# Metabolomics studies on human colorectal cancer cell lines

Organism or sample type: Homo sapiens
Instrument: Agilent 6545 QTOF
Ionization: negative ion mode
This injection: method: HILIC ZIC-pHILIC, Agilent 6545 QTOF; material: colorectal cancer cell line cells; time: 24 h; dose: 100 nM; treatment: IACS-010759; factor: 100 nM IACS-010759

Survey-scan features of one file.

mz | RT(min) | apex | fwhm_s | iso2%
328.127 | 17.01 | 4.2e3 | 14 | -
191.072 | 17.01 | 2.7e3 | 21 | -
520.129 | 17.02 | 5.6e3 | 14 | -
1067.044 | 17.02 | 5.2e3 | 22 | -
120.053 | 17.02 | 3.1e3 | 5 | -
458.148 | 17.02 | 2.6e3 | 8 | -
872.228 | 17.02 | 2.2e3 | 11 | -
560.898 | 17.04 | 7.4e3 | 15 | -
293.118 | 17.04 | 5.6e3 | 14 | -
689.162 | 17.04 | 3.6e3 | 12 | -
193.035 | 17.04 | 2.6e3 | 23 | -
320.028 | 17.04 | 2.3e3 | 13 | -
293.098 | 17.05 | 9.4e3 | 14 | -
100.040 | 17.05 | 3.6e3 | 20 | -
131.035 | 17.05 | 2.8e3 | 32 | -
100.053 | 17.05 | 2.3e3 | 24 | -
168.043 | 17.06 | 7.8e3 | 23 | -
711.143 | 17.06 | 2.7e3 | 13 | -
174.954 | 17.07 | 2.8e3 | 11 | -
145.014 | 17.07 | 2.3e3 | 15 | -
337.062 | 17.08 | 1.1e4 | 12 | -
314.116 | 17.08 | 8.9e3 | 20 | -
519.143 | 17.08 | 3.1e3 | 14 | -
320.009 | 17.08 | 2.8e3 | 18 | -
308.073 | 17.08 | 2.7e3 | 17 | -
292.114 | 17.09 | 9.9e3 | 16 | -
337.082 | 17.09 | 6.1e3 | 14 | -
292.133 | 17.09 | 5.1e3 | 16 | -
688.181 | 17.09 | 2.4e3 | 8 | -
265.019 | 17.09 | 2.2e3 | 18 | -
288.973 | 17.10 | 2.1e3 | 14 | -
359.043 | 17.11 | 8.0e3 | 15 | -
359.065 | 17.11 | 4.8e3 | 13 | -
528.082 | 17.13 | 3.5e3 | 11 | -
85.041 | 17.13 | 3.2e3 | 66 | -
336.079 | 17.14 | 8.1e3 | 14 | -
527.095 | 17.14 | 3.9e3 | 12 | -
484.068 | 17.14 | 2.5e3 | 8 | -
484.062 | 17.15 | 2.5e3 | 8 | -
504.130 | 17.16 | 4.0e3 | 14 | -
130.065 | 17.16 | 3.5e3 | 18 | -
595.055 | 17.16 | 3.5e3 | 11 | -
639.018 | 17.16 | 2.5e3 | 12 | -
617.037 | 17.17 | 3.0e3 | 9 | -
448.027 | 17.17 | 2.9e3 | 7 | -
315.023 | 17.18 | 3.6e3 | 11 | -
616.057 | 17.18 | 3.3e3 | 15 | -
394.997 | 17.18 | 3.1e3 | 11 | -
86.024 | 17.19 | 2.7e3 | 26 | -
143.045 | 17.19 | 2.7e3 | 9 | -
444.995 | 17.20 | 2.2e3 | 12 | -
358.060 | 17.20 | 2.2e3 | 19 | -
291.130 | 17.22 | 7.5e3 | 11 | -
293.042 | 17.22 | 5.1e3 | 12 | -
291.152 | 17.22 | 3.9e3 | 13 | -
483.075 | 17.22 | 3.2e3 | 10 | -
594.071 | 17.22 | 2.9e3 | 12 | -
156.030 | 17.22 | 2.8e3 | 12 | -
329.091 | 17.22 | 2.3e3 | 19 | -
315.043 | 17.22 | 2.3e3 | 9 | -
109.054 | 17.23 | 3.9e3 | 17 | -
335.093 | 17.23 | 3.8e3 | 15 | -
109.041 | 17.24 | 7.8e3 | 16 | -
427.024 | 17.24 | 6.5e3 | 18 | -
448.003 | 17.24 | 5.8e3 | 19 | -
460.107 | 17.24 | 2.8e3 | 12 | -
160.061 | 17.24 | 2.6e3 | 15 | -
288.074 | 17.24 | 2.2e3 | 17 | -
108.013 | 17.25 | 5.9e3 | 12 | -
101.085 | 17.25 | 4.8e3 | 18 | -
84.046 | 17.25 | 4.3e3 | 17 | -
293.060 | 17.25 | 3.7e3 | 18 | -
167.060 | 17.26 | 7.5e3 | 18 | -
320.024 | 17.26 | 3.5e3 | 10 | -
573.015 | 17.26 | 2.3e3 | 14 | -
503.143 | 17.26 | 2.1e3 | 13 | -
418.099 | 17.27 | 2.5e3 | 20 | -
80.966 | 17.27 | 2.1e3 | 24 | -
270.076 | 17.28 | 1.1e4 | 11 | -
101.072 | 17.28 | 9.5e3 | 17 | -
161.061 | 17.28 | 7.8e3 | 18 | -
207.036 | 17.28 | 4.0e3 | 19 | -
108.026 | 17.28 | 2.7e3 | 21 | -
482.090 | 17.28 | 2.3e3 | 13 | -
231.006 | 17.28 | 2.3e3 | 7 | -
319.047 | 17.29 | 6.7e3 | 15 | -
270.095 | 17.29 | 4.5e3 | 12 | -
357.076 | 17.29 | 3.4e3 | 9 | -
101.037 | 17.29 | 3.3e3 | 72 | -
314.040 | 17.31 | 4.2e3 | 5 | -
179.072 | 17.31 | 3.2e3 | 19 | -
205.071 | 17.32 | 7.8e3 | 16 | -
101.025 | 17.32 | 6.0e3 | 71 | -
205.088 | 17.32 | 4.0e3 | 16 | -
314.039 | 17.32 | 3.2e3 | 13 | -
207.056 | 17.32 | 2.9e3 | 12 | -
292.078 | 17.33 | 8.6e3 | 14 | -
118.051 | 17.33 | 5.2e3 | 24 | -
594.993 | 17.33 | 3.1e3 | 16 | -
118.064 | 17.34 | 2.5e3 | 30 | -
273.030 | 17.35 | 2.5e3 | 8 | -
99.045 | 17.35 | 2.5e3 | 14 | -
99.057 | 17.35 | 2.3e3 | 19 | -
1045.005 | 17.37 | 1.0e4 | 25 | -
179.056 | 17.37 | 6.9e3 | 18 | -
273.006 | 17.37 | 3.5e3 | 15 | -
420.002 | 17.37 | 2.3e3 | 13 | -
560.899 | 17.38 | 6.6e3 | 7 | -
81.954 | 17.38 | 5.0e3 | 18 | -
297.991 | 17.38 | 4.3e3 | 17 | -
230.039 | 17.38 | 2.5e3 | 13 | -
603.986 | 17.40 | 2.2e3 | 4 | -
378.990 | 17.40 | 2.1e3 | 13 | -
170.998 | 17.41 | 2.6e3 | 25 | -
81.964 | 17.42 | 2.8e3 | 20 | -
376.961 | 17.42 | 2.8e3 | 12 | -
229.971 | 17.42 | 2.3e3 | 16 | -
297.971 | 17.43 | 9.6e3 | 18 | -
156.946 | 17.43 | 4.8e3 | 9 | -
267.090 | 17.43 | 2.7e3 | 19 | -
753.067 | 17.43 | 2.4e3 | 17 | -
271.023 | 17.44 | 6.6e3 | 15 | -
267.071 | 17.44 | 5.7e3 | 19 | -
394.997 | 17.44 | 3.0e3 | 16 | -
257.924 | 17.44 | 2.1e3 | 7 | -
377.946 | 17.45 | 2.3e3 | 14 | -
131.060 | 17.46 | 5.3e3 | 20 | -
487.098 | 17.46 | 2.5e3 | 19 | -
298.972 | 17.46 | 2.1e3 | 8 | -
323.028 | 17.47 | 7.9e3 | 17 | -
560.898 | 17.47 | 7.0e3 | 6 | -
156.948 | 17.47 | 4.0e3 | 3 | -
269.963 | 17.47 | 2.8e3 | 16 | -
375.971 | 17.49 | 5.6e3 | 8 | -
164.000 | 17.49 | 3.3e3 | 22 | -
114.020 | 17.50 | 2.2e3 | 26 | -
131.046 | 17.51 | 1.1e4 | 18 | -
323.048 | 17.51 | 4.4e3 | 19 | -
335.934 | 17.51 | 4.2e3 | 18 | -
775.049 | 17.51 | 2.8e3 | 15 | -
209.003 | 17.51 | 2.4e3 | 17 | -
335.958 | 17.51 | 2.4e3 | 15 | -
231.004 | 17.51 | 2.3e3 | 32 | -
710.077 | 17.51 | 2.1e3 | 7 | -
629.057 | 17.52 | 2.9e3 | 18 | -
672.018 | 17.54 | 4.0e3 | 18 | -
441.899 | 17.54 | 2.9e3 | 16 | -
208.985 | 17.55 | 5.8e3 | 17 | -
345.000 | 17.55 | 2.4e3 | 26 | -
710.046 | 17.57 | 4.0e3 | 19 | -
613.139 | 17.58 | 8.5e3 | 19 | -
650.036 | 17.58 | 6.5e3 | 18 | -
603.987 | 17.58 | 2.2e3 | 4 | -
444.997 | 17.58 | 2.1e3 | 4 | -
755.999 | 17.60 | 2.2e3 | 18 | -
560.898 | 17.61 | 6.4e3 | 3 | -
156.946 | 17.62 | 5.6e3 | 80 | -
233.942 | 17.62 | 3.1e3 | 73 | -
115.934 | 17.63 | 2.2e3 | 45 | -
258.940 | 17.64 | 3.2e3 | 70 | -
239.160 | 17.67 | 2.2e3 | 19 | -
444.996 | 17.68 | 2.2e3 | 7 | -
603.985 | 17.68 | 2.1e3 | 5 | -
292.911 | 17.70 | 3.4e3 | 27 | -
214.066 | 17.71 | 7.5e3 | 21 | -
129.033 | 17.72 | 4.0e3 | 18 | -
352.097 | 17.72 | 3.3e3 | 32 | -
281.002 | 17.73 | 2.9e3 | 33 | -
148.033 | 17.73 | 2.5e3 | 16 | -
394.998 | 17.75 | 3.5e3 | 20 | -
129.019 | 17.76 | 7.6e3 | 21 | -
440.884 | 17.76 | 2.5e3 | 8 | -
73.030 | 17.78 | 3.0e3 | 18 | -
168.990 | 17.78 | 2.9e3 | 17 | -
181.011 | 17.78 | 2.2e3 | 30 | -
99.009 | 17.79 | 3.1e3 | 18 | -
71.025 | 17.79 | 2.6e3 | 13 | -
61.003 | 17.80 | 6.5e3 | 49 | -
560.898 | 17.80 | 6.1e3 | 9 | -
86.012 | 17.80 | 4.6e3 | 179 | -
71.014 | 17.80 | 4.5e3 | 14 | -
234.922 | 17.80 | 3.9e3 | 3 | -
144.975 | 17.80 | 3.3e3 | 23 | -
103.040 | 17.80 | 2.7e3 | 9 | -
234.939 | 17.80 | 2.4e3 | 5 | -
144.990 | 17.81 | 2.5e3 | 34 | -
158.007 | 17.81 | 2.3e3 | 12 | -
331.001 | 17.82 | 2.1e3 | 21 | -
275.124 | 17.85 | 3.4e3 | 18 | -
294.923 | 17.87 | 6.4e3 | 55 | -
120.053 | 17.89 | 4.8e3 | 66 | -
162.960 | 17.91 | 3.3e3 | 106 | -
74.035 | 17.96 | 5.9e3 | 24 | -
188.035 | 17.96 | 4.6e3 | 21 | -
334.125 | 17.96 | 2.9e3 | 18 | -
278.000 | 17.98 | 4.0e3 | 20 | -
156.959 | 17.98 | 2.9e3 | 5 | -
259.012 | 17.98 | 2.6e3 | 7 | -
174.971 | 17.99 | 4.6e3 | 7 | -
231.077 | 17.99 | 2.9e3 | 16 | -
257.924 | 17.99 | 2.1e3 | 13 | -
105.051 | 18.00 | 3.1e3 | 20 | -
126.031 | 18.00 | 2.6e3 | 26 | -
228.950 | 18.02 | 5.8e3 | 109 | -
440.861 | 18.02 | 5.1e3 | 41 | -
189.012 | 18.02 | 4.6e3 | 21 | -
400.867 | 18.03 | 9.3e3 | 43 | -
234.940 | 18.03 | 2.5e3 | 13 | -
444.994 | 18.03 | 2.4e3 | 16 | -
189.030 | 18.04 | 3.5e3 | 27 | -
400.891 | 18.04 | 3.4e3 | 14 | -
377.937 | 18.04 | 2.6e3 | 16 | -
506.830 | 18.05 | 3.2e3 | 39 | -
154.036 | 18.05 | 2.9e3 | 60 | -
546.823 | 18.05 | 2.6e3 | 30 | -
331.000 | 18.05 | 2.2e3 | 7 | -
483.901 | 18.05 | 2.1e3 | 15 | -
334.895 | 18.06 | 9.3e3 | 47 | -
231.059 | 18.06 | 5.9e3 | 16 | -
188.017 | 18.06 | 3.9e3 | 19 | -
417.094 | 18.06 | 3.6e3 | 18 | -
560.898 | 18.07 | 5.9e3 | 9 | -
334.916 | 18.07 | 5.2e3 | 33 | -
443.908 | 18.08 | 2.4e3 | 18 | -
138.940 | 18.08 | 2.4e3 | 26 | -
188.955 | 18.09 | 7.5e3 | 101 | -
126.017 | 18.11 | 5.3e3 | 22 | -
603.983 | 18.11 | 2.2e3 | 12 | -
234.926 | 18.12 | 3.7e3 | 5 | -
122.982 | 18.14 | 8.8e3 | 104 | -
325.134 | 18.14 | 3.2e3 | 20 | -
322.043 | 18.14 | 2.7e3 | 13 | -
234.923 | 18.15 | 4.5e3 | 28 | -
244.984 | 18.15 | 2.1e3 | 80 | -
82.976 | 18.16 | 2.2e3 | 42 | -
325.114 | 18.23 | 6.2e3 | 20 | -
444.994 | 18.24 | 2.4e3 | 12 | -
331.000 | 18.25 | 2.2e3 | 25 | -
436.843 | 18.29 | 2.4e3 | 25 | -
259.022 | 18.30 | 7.5e3 | 24 | -
190.031 | 18.31 | 2.1e3 | 14 | -
156.959 | 18.32 | 3.0e3 | 9 | -
352.860 | 18.33 | 3.3e3 | 34 | -
101.037 | 18.34 | 7.1e3 | 19 | -
394.998 | 18.35 | 2.8e3 | 26 | -
286.889 | 18.35 | 2.3e3 | 29 | -
337.926 | 18.37 | 4.7e3 | 86 | -
145.029 | 18.37 | 4.6e3 | 19 | -
103.016 | 18.37 | 2.2e3 | 25 | -
145.014 | 18.38 | 9.4e3 | 18 | -
352.097 | 18.39 | 3.3e3 | 35 | -
231.005 | 18.41 | 2.3e3 | 50 | -
603.985 | 18.41 | 2.2e3 | 9 | -
417.094 | 18.42 | 4.0e3 | 14 | -
78.969 | 18.43 | 9.9e3 | 38 | -
138.941 | 18.43 | 2.2e3 | 8 | -
234.926 | 18.44 | 4.3e3 | 6 | -
527.969 | 18.47 | 8.9e3 | 20 | -
469.943 | 18.47 | 2.6e3 | 190 | -
281.002 | 18.47 | 2.5e3 | 62 | -
103.004 | 18.48 | 4.3e3 | 26 | -
571.932 | 18.48 | 3.1e3 | 20 | -
134.062 | 18.49 | 2.4e3 | 16 | -
168.991 | 18.50 | 2.5e3 | 20 | -
527.994 | 18.51 | 4.6e3 | 8 | -
131.007 | 18.51 | 2.4e3 | 41 | -
549.950 | 18.52 | 5.0e3 | 20 | -
562.898 | 18.53 | 2.5e3 | 8 | -
334.061 | 18.53 | 2.5e3 | 20 | -
593.913 | 18.53 | 2.3e3 | 14 | -
190.031 | 18.55 | 2.6e3 | 26 | -
400.890 | 18.57 | 2.5e3 | 11 | -
333.079 | 18.59 | 7.7e3 | 21 | -
334.916 | 18.64 | 3.6e3 | 54 | -
233.940 | 18.66 | 2.4e3 | 5 | -
155.012 | 18.68 | 2.7e3 | 20 | -
234.927 | 18.68 | 2.6e3 | 6 | -
163.024 | 18.70 | 4.2e3 | 19 | -
87.021 | 18.70 | 2.7e3 | 22 | -
163.041 | 18.70 | 2.2e3 | 21 | -
234.942 | 18.71 | 2.2e3 | 5 | -
236.987 | 18.74 | 6.0e3 | 18 | -
331.000 | 18.74 | 2.4e3 | 31 | -
560.898 | 18.75 | 5.2e3 | 9 | -
154.995 | 18.75 | 4.4e3 | 22 | -
72.994 | 18.75 | 2.7e3 | 22 | -
1054.012 | 18.76 | 4.7e3 | 18 | -
116.020 | 18.76 | 4.5e3 | 19 | -
87.009 | 18.77 | 4.0e3 | 21 | -
237.006 | 18.78 | 3.0e3 | 21 | -
257.924 | 18.79 | 2.8e3 | 4 | -
117.008 | 18.80 | 2.6e3 | 17 | -
100.986 | 18.85 | 3.2e3 | 51 | -
400.889 | 18.86 | 2.9e3 | 9 | -
135.986 | 18.86 | 2.3e3 | 9 | -
402.994 | 18.87 | 5.7e3 | 17 | -
403.017 | 18.88 | 3.0e3 | 13 | -
609.009 | 18.88 | 2.4e3 | 16 | -
565.047 | 18.90 | 9.2e3 | 20 | -
294.923 | 18.91 | 5.0e3 | 34 | -
189.040 | 18.91 | 3.0e3 | 9 | -
417.095 | 18.92 | 3.4e3 | 7 | -
241.011 | 18.93 | 2.1e3 | 28 | -
271.999 | 18.94 | 4.2e3 | 20 | -
189.045 | 18.95 | 2.7e3 | 5 | -
587.028 | 18.96 | 3.0e3 | 20 | -
272.019 | 18.96 | 2.9e3 | 16 | -
544.991 | 18.97 | 2.1e3 | 9 | -
194.939 | 18.99 | 3.1e3 | 114 | -
156.960 | 19.00 | 4.3e3 | 4 | -
199.954 | 19.00 | 2.1e3 | 61 | -
174.971 | 19.03 | 5.7e3 | 5 | -
231.004 | 19.03 | 2.3e3 | 89 | -
258.940 | 19.08 | 4.5e3 | 83 | -
234.939 | 19.08 | 3.5e3 | 9 | -
417.095 | 19.10 | 4.4e3 | 8 | -
421.089 | 19.10 | 3.0e3 | 7 | -
189.049 | 19.11 | 4.0e3 | 20 | -
313.952 | 19.12 | 2.4e3 | 18 | -
144.990 | 19.12 | 2.2e3 | 41 | -
310.876 | 19.14 | 2.7e3 | 29 | -
362.049 | 19.17 | 3.6e3 | 17 | -
120.053 | 19.19 | 5.4e3 | 14 | -
214.914 | 19.19 | 3.2e3 | 43 | -
310.922 | 19.19 | 3.0e3 | 3 | -
238.996 | 19.19 | 2.6e3 | 51 | -
233.924 | 19.22 | 8.7e3 | 42 | -
257.930 | 19.23 | 2.5e3 | 18 | -
292.911 | 19.24 | 5.8e3 | 40 | -
352.097 | 19.24 | 4.5e3 | 9 | -
137.936 | 19.24 | 3.1e3 | 49 | -
560.899 | 19.26 | 4.7e3 | 19 | -
440.131 | 19.26 | 2.9e3 | 21 | -
425.079 | 19.27 | 3.2e3 | 18 | -
331.000 | 19.27 | 2.2e3 | 16 | -
310.901 | 19.28 | 7.0e3 | 39 | -
391.907 | 19.28 | 2.7e3 | 36 | -
156.959 | 19.29 | 4.9e3 | 4 | -
275.088 | 19.29 | 2.6e3 | 14 | -
257.924 | 19.29 | 2.5e3 | 17 | -
421.088 | 19.30 | 7.3e3 | 9 | -
444.995 | 19.30 | 2.2e3 | 12 | -
173.974 | 19.31 | 8.9e3 | 52 | -
394.997 | 19.31 | 3.1e3 | 47 | -
350.869 | 19.31 | 2.8e3 | 55 | -
259.921 | 19.31 | 2.3e3 | 35 | -
111.000 | 19.31 | 2.2e3 | 18 | -
233.942 | 19.32 | 4.8e3 | 44 | -
238.979 | 19.32 | 4.5e3 | 91 | -
294.921 | 19.32 | 3.6e3 | 3 | -
313.951 | 19.32 | 2.6e3 | 16 | -
234.923 | 19.33 | 6.8e3 | 48 | -
293.890 | 19.33 | 2.9e3 | 36 | -
416.840 | 19.33 | 2.1e3 | 53 | -
194.906 | 19.35 | 3.0e3 | 26 | -
258.940 | 19.36 | 4.9e3 | 65 | -
234.940 | 19.36 | 3.1e3 | 14 | -
435.082 | 19.36 | 2.7e3 | 85 | -
155.962 | 19.37 | 6.1e3 | 43 | -
371.537 | 19.38 | 2.9e3 | 24 | -
196.903 | 19.38 | 2.6e3 | 30 | -
313.930 | 19.39 | 5.1e3 | 37 | -
311.167 | 19.39 | 2.2e3 | 51 | -
417.095 | 19.40 | 5.9e3 | 43 | -
77.970 | 19.40 | 5.6e3 | 196 | -
310.875 | 19.41 | 3.5e3 | 30 | -
380.975 | 19.41 | 2.7e3 | 91 | -
603.984 | 19.41 | 2.1e3 | 7 | -
156.947 | 19.42 | 9.0e3 | 43 | -
221.059 | 19.42 | 2.6e3 | 22 | -
120.053 | 19.45 | 5.0e3 | 7 | -
170.997 | 19.45 | 2.3e3 | 44 | -
132.030 | 19.46 | 2.2e3 | 20 | -
744.081 | 19.47 | 3.0e3 | 21 | -
137.987 | 19.47 | 2.8e3 | 40 | -
146.041 | 19.47 | 2.3e3 | 57 | -
257.932 | 19.48 | 2.3e3 | 5 | -
562.898 | 19.49 | 2.4e3 | 19 | -
234.022 | 19.50 | 3.1e3 | 39 | -
139.015 | 19.50 | 2.3e3 | 49 | -
190.031 | 19.52 | 3.3e3 | 62 | -
100.934 | 19.52 | 2.7e3 | 54 | -
242.051 | 19.53 | 4.4e3 | 33 | -
560.898 | 19.54 | 4.2e3 | 9 | -
293.175 | 19.54 | 3.0e3 | 48 | -
299.009 | 19.54 | 2.7e3 | 22 | -
603.984 | 19.54 | 2.1e3 | 5 | -
61.999 | 19.55 | 9.2e3 | 34 | -
298.988 | 19.55 | 5.5e3 | 19 | -
115.921 | 19.55 | 4.7e3 | 116 | -
89.025 | 19.55 | 3.0e3 | 24 | -
215.032 | 19.56 | 4.6e3 | 24 | -
416.087 | 19.56 | 2.8e3 | 82 | -
267.159 | 19.56 | 2.1e3 | 44 | -
257.031 | 19.57 | 3.6e3 | 11 | -
241.029 | 19.58 | 6.7e3 | 21 | -
174.971 | 19.58 | 4.6e3 | 5 | -
244.905 | 19.58 | 3.7e3 | 51 | -
316.998 | 19.58 | 2.5e3 | 28 | -
205.069 | 19.59 | 3.7e3 | 33 | -
